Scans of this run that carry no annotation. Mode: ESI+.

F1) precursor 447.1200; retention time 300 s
174.8675 13
343.0142 4
417.2587 3
428.2989 5
429.2380 18
430.1755 13
431.0977 100
438.5266 4

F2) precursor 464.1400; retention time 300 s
180.8946 20
187.8835 6
276.8148 10
278.8138 7
280.8117 18
322.8260 17
347.8920 7
369.7459 11
371.7424 81
381.7361 7
386.9293 8
397.4578 6
404.9412 100
406.9160 18
422.9522 13
428.0046 6
438.8191 8
446.0032 6

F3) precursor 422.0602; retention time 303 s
116.1151 16
386.0161 16
404.0308 100

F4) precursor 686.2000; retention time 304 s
283.0380 3
341.1157 14
342.0793 5
343.0182 12
355.0741 11
356.1693 6
357.0774 14
380.3176 3
415.2895 4
429.1269 39
430.1105 32
431.0580 100
432.1154 3
642.1815 5
651.3580 4
668.3661 9
669.3548 7
674.3563 10

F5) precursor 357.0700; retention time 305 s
91.0575 20
93.0542 4
108.0443 23
133.0855 7
175.0959 4
270.9766 7
278.8133 16
285.0092 25
286.0096 22
287.0065 100
292.7746 5
310.7853 45
320.7810 12
333.8011 8
333.8935 15
340.2100 5
341.0389 4
357.0670 87

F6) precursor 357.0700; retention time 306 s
243.0949 10
245.2006 14
254.2068 13
263.0204 19
267.1860 11
268.9622 28
297.0182 37
315.6709 39
321.1257 14
325.2183 8
327.1212 9
337.1224 34
338.2422 18
339.2278 100
340.1487 51
341.0652 8
347.7336 13
348.7345 25

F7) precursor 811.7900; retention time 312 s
530.9169 22
770.7810 100
788.7446 16

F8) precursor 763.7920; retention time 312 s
465.8851 4
482.8908 36
746.7440 100

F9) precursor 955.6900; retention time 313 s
841.7117 11
859.7007 4
914.0122 5
914.6816 100
932.6396 36

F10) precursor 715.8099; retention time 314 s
433.8644 3
434.9781 5
620.8376 10
621.7702 52
622.6726 5
639.8349 16
674.7896 100
692.7951 7
698.8237 19

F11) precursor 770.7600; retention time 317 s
114.9622 7
208.9482 3
226.9585 3
278.8675 5
296.8778 19
301.8826 8
319.8941 65
372.8537 11
390.8646 100
395.8694 7
413.8808 46
465.7889 4
483.7996 14
484.8512 15
559.7749 5
577.7863 12
595.7939 4

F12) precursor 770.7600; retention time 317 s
395.9202 5
489.8455 79
507.9059 25
676.7402 7
729.7308 100
747.7325 40

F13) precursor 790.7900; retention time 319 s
114.9622 8
205.9565 15
295.8925 11
296.8777 17
298.8912 76
299.8733 10
316.9046 11
319.8936 17
322.8931 17
372.8502 10
375.8484 8
390.8643 60
392.8778 85
393.8618 100
411.8720 17
413.8793 19
416.8773 23
487.8481 45

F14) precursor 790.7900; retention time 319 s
468.9272 4
489.9398 4
492.9529 4
506.8737 50
509.8796 100
749.7709 88
767.7817 25
773.6979 47

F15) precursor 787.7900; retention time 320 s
489.9603 5
506.9324 56
673.9572 4
746.8068 64
764.8362 15
770.7426 100

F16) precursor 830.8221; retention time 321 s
549.9774 9
675.8379 4
716.9534 8
770.7667 100
788.8315 19
789.7913 34
807.9579 8
812.6351 4

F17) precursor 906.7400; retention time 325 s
625.8642 9
792.8373 15
810.8046 4
865.7482 100
866.3966 3
883.7599 12
889.8852 5

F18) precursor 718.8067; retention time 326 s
433.9021 7
582.9385 9
604.1283 8
604.9653 18
624.7736 100
626.0291 6
641.7174 5
642.8937 22
659.0719 12
660.8743 6
672.3389 5
674.2430 6
676.7340 5
677.7929 93
700.2046 17
701.0043 22
701.8339 28
710.2249 5

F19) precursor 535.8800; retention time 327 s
114.9624 24
149.0447 11
208.9485 7
226.9592 13
231.9522 8
281.0507 16
299.0613 27
301.8710 8
323.8894 28
324.8871 59
377.8474 11
394.8596 19
395.8571 100
413.8682 14
415.0354 8
417.8753 18
418.8739 50
489.8442 29

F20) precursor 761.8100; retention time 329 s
184.0908 4
281.1398 11
429.2102 4
430.1613 4
432.2538 4
480.9304 16
504.5813 5
505.2745 4
506.1963 6
647.3168 13
648.2516 18
666.4750 5
720.7921 100
738.8101 14
743.5709 12
744.6711 71
749.3309 4
752.4301 7

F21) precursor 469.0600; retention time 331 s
334.9631 14
355.0491 100
374.8290 22
392.8398 5
451.8610 4

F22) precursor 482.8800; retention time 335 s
441.8109 6
464.0540 7
465.2278 11
465.8712 100

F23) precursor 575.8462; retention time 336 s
158.8917 100
461.0734 4
462.0680 7
534.9207 16
540.1019 3
552.9584 5
557.2369 10
558.2150 18
558.9442 36
566.4545 4

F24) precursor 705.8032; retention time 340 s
158.9523 100
184.0629 10
424.8900 45
506.2829 8
524.2989 9
569.8918 20
592.0832 30
605.2993 7
611.8361 77
643.5948 13
661.6030 13
664.8552 25
670.3584 14
677.4751 7
678.2114 8
687.6295 31
688.4725 69
689.4204 25

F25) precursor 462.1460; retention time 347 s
114.9615 9
119.0851 10
208.9494 9
226.9602 9
229.9561 16
291.9383 57
292.8904 11
309.9480 19
362.9082 41
368.8632 10
385.9257 15
386.8757 30
402.9626 100
404.9433 47
420.9674 11
426.9996 11
444.0261 79
446.9302 9

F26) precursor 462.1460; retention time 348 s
348.0670 12
367.9665 20
385.8297 5
420.8351 14
426.1992 3
427.2063 10
438.8774 3
444.0067 31
445.0616 100
445.9922 3

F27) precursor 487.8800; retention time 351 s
374.0391 5
428.0598 3
446.8647 11
469.3594 11
470.7924 100
471.9496 5

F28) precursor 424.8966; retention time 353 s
158.9031 100
310.9864 11
330.9077 8
364.1639 4
365.0656 4
383.9639 9
389.0545 4
406.0884 15
407.1465 25
408.1649 11
416.3249 4

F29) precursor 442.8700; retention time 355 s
158.9370 87
329.1034 6
349.0133 4
385.2679 4
400.7869 10
401.8517 100
407.1833 3
413.1875 9
419.8711 19
424.2581 13
425.2229 19
426.1006 4

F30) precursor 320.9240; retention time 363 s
207.0484 7
211.0596 9
223.1201 7
226.9869 11
248.8774 7
251.2090 13
258.3136 7
261.1209 11
263.2231 7
275.1430 24
280.0535 8
285.2409 8
286.2085 11
291.1305 9
302.2528 42
303.1572 100
303.9661 85
311.8963 15

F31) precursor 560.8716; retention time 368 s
158.8912 100
425.0228 13
447.0415 39
448.9117 17
466.7968 28
489.2076 9
500.3187 8
500.9785 12
517.2903 8
519.0815 14
519.8141 48
524.3819 13
525.3135 12
531.4212 10
542.4968 52
543.3270 82
543.9343 27
551.5189 9

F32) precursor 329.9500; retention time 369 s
210.1086 9
216.0504 9
252.1145 7
253.0213 7
253.9987 9
269.1870 5
270.1839 6
283.2292 4
286.2205 6
288.9223 49
294.1705 9
295.2131 6
307.0641 8
311.3149 77
312.1500 100
312.9849 52
320.0419 6
320.8985 12

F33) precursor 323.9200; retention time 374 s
151.0726 23
165.0882 37
219.1334 4
220.1192 41
221.1507 50
222.1540 5
235.1665 28
236.1692 3
253.1770 100
254.1807 9
266.1602 6
277.1776 7
278.1596 7
305.0918 6

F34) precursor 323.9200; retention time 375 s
221.1281 7
226.2712 5
230.0626 5
242.1653 5
249.1445 10
253.1620 100
254.2110 18
264.0423 4
267.1674 7
268.1752 4
277.2351 6
278.2029 8
282.2338 8
283.2120 10
289.0312 7
305.2870 48
306.1638 57
307.1801 36

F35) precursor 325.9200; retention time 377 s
151.0726 28
165.0883 100
209.1146 30
211.1301 50
233.1508 7
255.1562 64
279.1928 5

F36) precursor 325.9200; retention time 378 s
165.0177 7
209.0571 8
211.0913 34
212.0975 6
233.1836 3
255.1165 100
256.1240 14
279.1448 4
307.1512 5
308.1597 6
309.1342 4

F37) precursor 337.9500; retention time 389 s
184.1903 4
226.1490 5
239.2164 4
240.2373 5
243.9621 4
254.3052 5
255.0306 5
266.2742 9
267.1308 15
268.2818 8
282.1746 14
292.2892 6
297.0567 7
303.3109 43
310.2375 6
319.1501 54
320.1134 47
321.2361 100

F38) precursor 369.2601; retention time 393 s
165.0370 25
195.0760 22
209.0601 22
241.1144 6
247.1313 7
255.1434 94
271.1813 5
275.0758 4
277.1946 7
281.1229 6
298.3519 3
299.1707 100
308.8181 4
323.2006 6
324.3957 3
327.1413 5
351.1807 37
352.2120 8

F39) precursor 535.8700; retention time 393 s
114.9624 22
117.9594 7
149.0447 53
167.0552 16
221.0845 9
223.0635 7
281.0508 60
299.0613 100
301.8709 21
319.8819 7
323.8898 7
324.8869 39
341.0175 7
344.9761 39
359.0285 12
395.8572 60
413.8681 9
415.0359 12

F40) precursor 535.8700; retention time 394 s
281.0315 26
493.8903 6
494.8578 56
503.1270 44
512.8708 14
517.4234 4
518.4394 10
519.1749 100

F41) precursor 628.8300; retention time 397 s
493.1499 4
514.1111 8
515.0505 11
587.8605 100
593.1718 7
594.3583 3
605.8442 34
610.2902 15
611.2449 29
612.0428 9

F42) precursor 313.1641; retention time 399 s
149.0355 3
195.0973 100
196.0039 4
205.0704 6
225.1738 4
239.1672 9
255.1663 19
267.1286 5
271.1174 6
281.2184 3
294.0198 3
295.1258 77
296.1644 6

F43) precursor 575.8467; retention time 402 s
158.9061 100
311.6658 4
462.0870 10
531.2150 4
532.2505 7
534.2310 5
534.9508 11
539.3497 4
540.2149 5
541.4459 10
545.2020 7
546.1608 4
557.3506 18
558.2082 33
559.0652 44
564.1473 4
564.8621 4
566.4120 5

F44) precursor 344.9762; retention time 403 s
284.1926 4
285.1888 4
299.0034 4
309.2516 5
315.0086 4
326.1607 33
327.1338 100
328.1358 11
328.9939 12

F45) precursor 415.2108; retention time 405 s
119.0278 100
126.9811 7
133.0548 5
277.0682 8
279.1486 4
295.1146 22
397.2454 24
398.2806 7
406.3622 5

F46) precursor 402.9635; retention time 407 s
195.0798 3
283.2629 80
284.2666 9
344.9761 10
345.9778 5
384.0584 4
386.9326 8
402.9577 100

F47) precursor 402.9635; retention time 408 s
283.2264 100
284.2862 14
288.8049 5
308.9879 4
325.1480 3
343.1976 5
345.7438 17
357.1552 6
359.2046 4
362.0907 7
366.3381 6
367.2794 8
375.2169 4
384.1969 16
385.1814 53
386.1920 13
387.0099 5
387.9162 13

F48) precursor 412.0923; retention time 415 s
298.1309 11
311.2794 9
319.2483 7
323.2498 20
330.0273 12
337.3043 18
341.2474 5
352.1480 5
368.1371 9
369.2990 9
370.4101 5
371.0561 8
377.2357 12
384.2384 7
393.2533 19
394.2961 100
395.1331 95
396.0275 11

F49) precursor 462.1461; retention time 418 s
347.8851 5
361.2135 3
367.9012 5
402.6925 6
420.9187 9
427.2422 15
432.2533 8
444.1500 57
445.1056 100
453.4338 5

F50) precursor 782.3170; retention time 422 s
184.0723 5
430.3296 4
448.3411 13
465.2406 4
614.2901 7
632.3038 21
648.3004 21
650.3149 100
666.3085 8
668.3251 44

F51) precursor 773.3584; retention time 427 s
190.0506 16
515.3806 15
637.3851 100

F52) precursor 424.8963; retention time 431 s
158.9166 100
311.0070 12
331.0347 6
350.0913 7
368.2077 9
378.3091 5
379.2285 6
381.1542 7
382.8964 7
384.0045 10
388.2185 6
389.2581 11
395.1855 8
397.2525 5
406.1418 52
407.1902 72
408.2138 15
415.8728 9

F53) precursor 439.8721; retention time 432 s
158.9235 100
243.2169 7
303.0912 7
325.1693 12
326.1753 7
379.2487 7
380.2385 6
394.2737 8
395.2888 10
397.1882 7
398.8869 49
404.1671 13
405.2852 6
421.2585 59
422.1848 73
423.1745 36
428.4430 6
430.7207 8

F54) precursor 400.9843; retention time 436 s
213.0558 8
227.1035 11
281.2039 24
283.2270 54
284.2599 16
286.9562 8
299.1723 10
300.1174 21
311.2636 50
312.2689 10
354.2523 7
355.1875 19
365.3193 20
371.1785 16
382.2990 33
383.2240 100
384.1520 22
385.8981 32

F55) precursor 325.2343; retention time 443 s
151.0915 3
165.0692 6
209.0744 8
211.0922 39
233.1544 7
251.0548 4
255.1074 100
265.0760 3
269.0918 9
279.1500 10
297.2376 3
307.1239 50
308.1721 9

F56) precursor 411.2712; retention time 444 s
210.1973 6
243.1513 5
265.2636 8
271.1513 4
296.9865 7
352.9080 7
365.3029 41
367.2280 7
369.1686 13
370.0035 9
375.3540 7
376.2972 4
381.4067 5
383.3636 7
393.2173 100
394.1523 22
402.1475 8
402.8354 5

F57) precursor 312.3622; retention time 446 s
156.0117 3
161.0064 2
181.0396 2
235.0043 2
300.6812 2
312.3622 100

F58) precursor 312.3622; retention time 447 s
183.1829 4
223.1979 5
225.0595 4
242.1968 4
252.1388 11
253.0482 5
256.1095 6
266.1633 14
267.1948 8
268.1815 8
269.1601 4
270.2296 4
276.1858 9
277.2153 14
284.1655 4
294.1374 100
295.1212 62
296.1688 5

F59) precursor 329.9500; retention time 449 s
175.1766 6
216.1397 4
253.0579 4
254.1162 4
255.1937 5
267.2160 5
269.1456 5
283.2533 7
284.1581 6
288.9319 16
293.2208 4
295.1483 8
301.2028 10
302.2292 4
311.1821 64
312.1875 77
313.1063 100
321.1968 6

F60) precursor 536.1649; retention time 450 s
149.0448 41
167.0552 15
221.0842 10
223.0631 10
239.0947 6
239.2368 4
267.2683 4
281.0509 59
299.0614 100
324.8871 5
326.9666 3
341.0181 7
344.9762 23
359.0282 15
395.8576 8
415.0359 35
418.8730 4
520.9170 8

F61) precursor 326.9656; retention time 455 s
233.0824 4
250.9954 34
253.1113 5
256.0715 3
267.1246 4
269.1350 6
281.1394 11
308.1946 11
309.1281 100
310.1467 5

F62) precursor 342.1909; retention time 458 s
199.0194 3
281.1409 100
296.2367 4
307.2201 5
323.1777 3
324.1914 33
325.1175 16
327.0115 5

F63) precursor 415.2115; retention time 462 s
119.0474 100
126.9543 6
133.0141 6
171.0089 4
227.1043 17
247.1153 3
277.0540 8
279.1580 5
295.0826 24
396.6557 14
397.2579 41
398.1473 9

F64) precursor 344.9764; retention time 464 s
155.0603 8
173.0129 8
217.0780 6
241.1464 5
309.1636 8
310.1962 4
326.2371 17
327.1557 100
328.1127 14
329.0574 8

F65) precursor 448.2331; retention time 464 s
91.0494 10
119.0855 32
120.0474 46
133.0647 18
135.0789 12
147.8180 8
149.0237 13
151.0732 9
158.9639 34
163.0724 12
164.9203 100
192.1168 9
233.1498 54
260.9816 8
293.9369 10
406.9412 18
412.3150 16
430.3274 52

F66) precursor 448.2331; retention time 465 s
120.0570 9
174.9695 7
334.1255 10
335.1368 6
388.1820 6
392.1719 5
400.1996 20
402.2162 5
407.1356 8
412.3862 8
413.1743 16
418.2375 7
420.2312 5
429.3980 11
430.2018 78
431.1772 100
432.0747 65
438.6914 7

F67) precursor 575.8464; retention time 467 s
158.9178 76
404.1077 14
461.1953 15
475.3224 10
515.3270 15
529.3143 12
530.5753 15
532.3948 12
534.8486 10
539.1370 16
540.5214 24
541.2993 45
545.3693 18
547.2625 8
557.3468 68
558.2694 100
559.2348 63
566.9439 22

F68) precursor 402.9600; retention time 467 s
283.2629 78
284.2664 11
289.1346 2
333.1618 4
344.9760 10
345.9759 6
384.0604 4
385.0562 3
386.9312 10
402.9570 100

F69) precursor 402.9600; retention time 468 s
267.1192 4
283.2197 100
284.2608 19
325.1307 4
333.2034 6
343.1770 5
347.2032 6
357.2211 6
359.2024 7
361.1862 5
367.2616 5
375.1902 6
384.2360 25
385.1826 68
386.0771 17
387.0842 4
387.9138 16
394.3465 6

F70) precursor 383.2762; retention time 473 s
165.0117 27
209.0307 25
247.1141 11
269.1067 100
313.1297 49
337.1853 6
365.1591 5

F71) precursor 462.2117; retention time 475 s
402.2107 3
427.1912 4
431.2400 11
444.1434 24
445.1447 100
453.1399 3

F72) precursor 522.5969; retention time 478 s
387.1161 1
407.1500 1
408.0783 1
409.0789 1
461.3968 1
462.2694 1
463.1357 1
479.3199 1
486.4215 1
487.2127 3
492.3231 1
504.2845 9
505.1866 13
506.1194 2
512.9855 1
513.9319 1
522.6025 100

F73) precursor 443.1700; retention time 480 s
111.1044 5
119.0504 53
132.9879 12
158.9337 23
162.9857 11
275.9516 5
279.0853 12
291.0758 23
293.0798 12
309.0857 100
383.2634 7
397.2177 5
402.0149 11
407.2918 5
413.2347 21
424.3094 8
425.2089 81
426.2214 12

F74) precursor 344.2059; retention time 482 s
134.0119 3
309.1382 34
326.2119 13
327.1461 100

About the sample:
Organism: Homo sapiens
MS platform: LTQ Orbitrap Velos
Preparation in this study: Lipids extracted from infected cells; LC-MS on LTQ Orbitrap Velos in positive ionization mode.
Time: 12 h post-infection
Treatment: mock infection
Dose: MOI 5
Material: cells
Strain: 2B4
Method: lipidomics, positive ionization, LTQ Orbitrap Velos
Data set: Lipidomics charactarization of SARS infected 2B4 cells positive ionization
